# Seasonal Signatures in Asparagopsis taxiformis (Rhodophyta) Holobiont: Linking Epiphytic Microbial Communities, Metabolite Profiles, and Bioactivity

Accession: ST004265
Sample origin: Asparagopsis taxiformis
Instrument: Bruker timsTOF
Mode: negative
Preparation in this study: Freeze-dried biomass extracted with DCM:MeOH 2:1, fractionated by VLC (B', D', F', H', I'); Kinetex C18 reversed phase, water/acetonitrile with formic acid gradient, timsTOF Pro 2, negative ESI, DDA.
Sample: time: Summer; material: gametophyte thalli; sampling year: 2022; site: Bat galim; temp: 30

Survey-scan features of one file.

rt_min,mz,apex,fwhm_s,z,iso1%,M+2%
9.62,830.9093,3.2e3,24,-,-,-
9.62,864.5205,1.4e3,17,-,-,-
9.65,531.1202,3.7e3,9,-,-,-
9.65,876.9127,3.3e3,16,-,-,-
9.65,537.2352,3.1e3,16,-,-,-
9.65,734.3103,2.2e3,9,-,-,-
9.65,503.2141,1.8e3,16,-,-,-
9.65,571.1988,1.2e3,9,-,-,-
9.68,328.2862,3.3e3,10,-,-,-
9.68,868.8819,1.9e3,14,-,-,-
9.68,595.4216,1.4e3,10,-,-,-
9.73,529.4632,3.8e3,52,-,-,-
9.73,625.5596,2.7e3,10,-,-,-
9.73,403.3244,1.9e3,45,-,-,-
9.76,373.2516,3.6e3,13,-,-,-
9.76,587.2430,2.7e3,13,-,-,-
9.78,784.9035,3.1e3,11,-,-,-
9.78,601.2609,2.4e3,7,-,-,-
9.78,820.8779,2.1e3,8,-,-,-
9.78,511.2603,1.2e3,24,-,-,-
9.80,786.8994,2.4e3,10,-,-,-
9.80,822.8769,2.2e3,6,-,-,-
9.80,595.0868,1.7e3,8,-,-,-
9.83,569.8667,2.9e3,22,-,-,-
9.86,339.3271,1.7e3,9,-,-,-
9.86,421.2813,1.4e3,22,-,-,-
9.86,705.5803,1.2e3,11,-,-,-
9.89,832.8809,2.9e3,13,-,-,-
9.93,345.0161,3.9e3,15,-,-,-
9.93,336.3276,3.8e3,7,-,-,-
9.93,796.9028,2.9e3,11,-,-,-
9.93,834.8767,2.4e3,15,-,-,-
9.93,456.2700,2.2e3,16,-,-,-
9.93,798.8987,1.9e3,11,-,-,-
9.93,448.2445,1.8e3,8,-,-,-
9.93,656.2975,1.6e3,8,-,-,-
9.96,672.9981,4.1e3,9,-,-,-
9.96,676.9924,2.7e3,9,-,-,-
9.96,560.2783,2.5e3,15,-,-,-
9.96,559.0937,2.4e3,9,-,-,-
